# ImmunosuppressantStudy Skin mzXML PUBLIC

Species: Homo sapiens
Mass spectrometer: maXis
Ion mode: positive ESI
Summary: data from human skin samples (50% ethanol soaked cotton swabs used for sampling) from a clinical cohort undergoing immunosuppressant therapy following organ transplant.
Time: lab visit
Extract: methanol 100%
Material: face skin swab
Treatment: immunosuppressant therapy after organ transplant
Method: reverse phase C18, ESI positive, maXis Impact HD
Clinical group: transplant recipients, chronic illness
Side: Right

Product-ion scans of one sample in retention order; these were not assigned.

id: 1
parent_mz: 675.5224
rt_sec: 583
mass: [283.2636, 311.2947, 312.2978, 284.2661, 377.2171, 285.2692, 133.0871]
y: [100, 98, 21, 16, 3, 3, 2]

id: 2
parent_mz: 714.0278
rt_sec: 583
mass: [311.2949, 312.2978, 680.9792, 680.4768, 283.2653, 401.2318, 309.2811, 313.3000, 431.2798, 333.1910]
y: [100, 31, 12, 11, 10, 9, 7, 6, 5, 4]

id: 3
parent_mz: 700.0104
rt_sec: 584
mass: [311.2942, 283.2629, 312.2971, 284.2660, 377.2133, 313.3000]
y: [100, 96, 19, 15, 2, 2]

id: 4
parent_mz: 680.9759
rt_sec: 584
mass: [680.9758, 283.2622, 311.2935, 312.2970, 284.2650, 377.2143, 421.2374, 333.1889, 285.2687, 313.2997]
y: [100, 56, 54, 14, 12, 3, 2, 2, 2, 2]

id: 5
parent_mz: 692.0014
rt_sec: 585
mass: [311.2930, 283.2624, 312.2956, 255.2307, 284.2647, 689.5257, 133.0859, 377.2163, 658.4586, 647.4475]
y: [100, 57, 29, 14, 14, 6, 5, 5, 5, 4]

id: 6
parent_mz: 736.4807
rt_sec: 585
mass: [702.4850, 702.9906, 255.2292, 311.2940, 309.2780, 703.4911, 680.4744, 256.2348, 283.2634, 310.2846]
y: [100, 76, 58, 52, 39, 37, 35, 15, 13, 13]

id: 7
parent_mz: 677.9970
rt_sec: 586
mass: [283.2627, 311.2938, 312.2968, 284.2658, 313.2998, 377.2140]
y: [100, 94, 19, 17, 2, 2]

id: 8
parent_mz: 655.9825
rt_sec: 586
mass: [283.2621, 311.2937, 312.2979, 284.2645, 377.2116, 317.1736, 653.5291, 361.2305, 333.1815, 285.2688]
y: [100, 88, 29, 22, 6, 6, 6, 4, 4, 4]

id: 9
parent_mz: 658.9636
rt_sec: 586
mass: [658.9619, 283.2625, 311.2936, 312.2973, 284.2637, 317.1707, 361.2361, 377.2122, 309.2775, 313.2980]
y: [100, 99, 86, 21, 20, 11, 9, 7, 6, 5]

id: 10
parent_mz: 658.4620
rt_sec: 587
mass: [658.4606, 283.2617, 311.2934, 312.2961, 284.2661, 317.1719, 285.2675, 377.2137, 421.2381, 333.1862]
y: [100, 63, 56, 19, 15, 4, 3, 2, 2, 2]

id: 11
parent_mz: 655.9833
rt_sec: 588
mass: [283.2620, 311.2935, 312.2963, 284.2652, 377.2126, 313.2988, 317.1742, 285.2696, 653.5294]
y: [100, 92, 22, 17, 3, 3, 3, 3, 2]

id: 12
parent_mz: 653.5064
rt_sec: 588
mass: [283.2621, 311.2931, 312.2965, 284.2654, 377.2142, 313.2997, 421.2401, 285.2680, 109.1022, 333.1865]
y: [100, 99, 22, 15, 5, 3, 3, 3, 2, 2]

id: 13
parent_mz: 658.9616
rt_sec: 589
mass: [658.9613, 311.2927, 283.2617, 312.2959, 284.2645, 313.3002, 377.2132, 333.1869, 285.2693, 95.0848]
y: [100, 49, 47, 15, 13, 3, 2, 2, 2, 2]

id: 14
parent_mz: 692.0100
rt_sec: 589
mass: [311.2931, 658.4573, 658.9593, 312.2963, 255.2306, 659.4632, 133.0885, 309.2758, 283.2611, 313.3008]
y: [100, 21, 18, 18, 8, 6, 6, 6, 5, 4]

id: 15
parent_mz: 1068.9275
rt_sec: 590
mass: [163.0779, 207.1026, 147.0462, 119.0520, 133.0853, 251.1286, 89.0606, 177.1113, 189.0955, 145.0669]
y: [100, 92, 79, 72, 67, 49, 44, 39, 39, 34]

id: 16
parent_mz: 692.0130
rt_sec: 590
mass: [311.2940, 658.4618, 658.9642, 312.2979, 309.2766, 283.2632, 659.4682, 659.9700, 313.3008, 255.2340]
y: [100, 50, 34, 33, 18, 11, 10, 9, 7, 6]

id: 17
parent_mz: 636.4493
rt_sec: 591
mass: [636.4482, 283.2633, 311.2935, 284.2640, 312.2950, 109.1034, 333.1895, 347.2175, 241.1084, 349.2218]
y: [100, 50, 42, 16, 11, 6, 5, 4, 4, 4]

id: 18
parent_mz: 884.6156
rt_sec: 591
mass: [283.2627, 284.2658, 658.9750, 311.2974, 255.2345, 281.2477, 884.6086, 177.1138, 852.5840, 327.2861]
y: [100, 19, 8, 8, 8, 6, 6, 5, 5, 5]

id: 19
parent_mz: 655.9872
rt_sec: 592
mass: [311.2952, 283.2638, 284.2669, 312.2985, 377.2141, 313.3022, 285.2688]
y: [100, 95, 19, 18, 3, 3, 2]

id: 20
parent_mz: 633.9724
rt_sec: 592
mass: [283.2632, 311.2956, 347.2208, 312.2984, 284.2667, 348.2214, 209.0791, 631.4901, 95.0881, 377.2133]
y: [100, 99, 25, 21, 18, 8, 7, 6, 4, 4]

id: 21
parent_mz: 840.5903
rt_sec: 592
mass: [283.2635, 284.2667, 838.6349, 285.2707, 311.2957, 840.5922, 255.2303, 658.4603, 333.1906, 377.2121]
y: [100, 22, 4, 3, 3, 3, 3, 3, 2, 2]

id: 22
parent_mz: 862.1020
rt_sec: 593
mass: [283.2635, 284.2668, 311.2947, 133.0864, 377.2130, 862.1016, 285.2679, 333.1871, 255.2308, 239.2361]
y: [100, 25, 7, 3, 3, 3, 3, 3, 3, 2]

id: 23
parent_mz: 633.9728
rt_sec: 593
mass: [283.2632, 311.2947, 347.2188, 312.2986, 284.2666, 209.0806, 348.2201, 631.4849, 285.2667, 95.0871]
y: [100, 96, 19, 18, 16, 6, 5, 4, 4, 4]

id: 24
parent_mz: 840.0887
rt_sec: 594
mass: [283.2633, 284.2666, 311.2944, 285.2684, 840.0837, 421.2408, 255.2305, 377.2150]
y: [100, 21, 4, 3, 3, 2, 2, 2]

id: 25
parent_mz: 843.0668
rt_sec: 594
mass: [283.2632, 843.0661, 284.2660, 285.2706, 311.2911, 841.0920, 377.2139, 840.0829, 255.2308, 840.5932]
y: [100, 56, 26, 6, 5, 5, 5, 5, 4, 4]

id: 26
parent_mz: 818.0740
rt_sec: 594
mass: [283.2633, 284.2668, 311.2941, 818.0704, 377.2137, 133.0860, 285.2695]
y: [100, 21, 5, 3, 3, 3, 2]

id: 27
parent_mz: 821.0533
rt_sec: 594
mass: [283.2633, 821.0552, 284.2666, 311.2942, 377.2162, 285.2698, 818.5768, 818.0704, 421.2394, 333.1893]
y: [100, 58, 24, 8, 4, 4, 4, 4, 3, 3]

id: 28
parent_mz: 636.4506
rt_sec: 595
mass: [636.4497, 311.2944, 283.2632, 312.2981, 284.2669, 377.2142, 333.1877, 421.2409, 109.1012]
y: [100, 27, 26, 7, 7, 1, 1, 1, 1]

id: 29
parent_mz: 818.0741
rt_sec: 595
mass: [283.2634, 284.2664, 311.2926, 285.2669, 818.0750, 255.2315]
y: [100, 19, 4, 4, 3, 2]

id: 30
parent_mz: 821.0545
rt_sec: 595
mass: [283.2630, 821.0533, 284.2654, 311.2942, 377.2137, 819.0745, 818.0720, 285.2695, 421.2410, 255.2297]
y: [100, 72, 25, 10, 4, 4, 4, 4, 3, 2]

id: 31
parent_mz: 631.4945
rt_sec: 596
mass: [283.2631, 311.2941, 312.2976, 284.2666, 377.2144, 347.2179, 313.2963, 631.4862, 333.1873, 285.2689]
y: [100, 95, 19, 15, 4, 3, 3, 3, 3, 2]

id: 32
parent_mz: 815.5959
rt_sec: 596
mass: [283.2632, 284.2671, 311.2934, 255.2302, 312.2957, 815.6000, 327.2882]
y: [100, 16, 10, 4, 4, 3, 2]

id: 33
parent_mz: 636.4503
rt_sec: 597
mass: [636.4504, 283.2634, 311.2942, 284.2657, 312.2966, 377.2120, 95.0862, 421.2405, 313.3019, 226.9531]
y: [100, 20, 18, 5, 4, 2, 1, 1, 1, 1]

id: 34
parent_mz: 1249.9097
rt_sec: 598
mass: [1249.9095, 283.2633, 311.2952, 284.2663, 312.2965, 1246.9569, 1245.9570, 1244.9559, 1247.9648, 133.0859]
y: [100, 37, 35, 17, 13, 7, 6, 4, 4, 3]
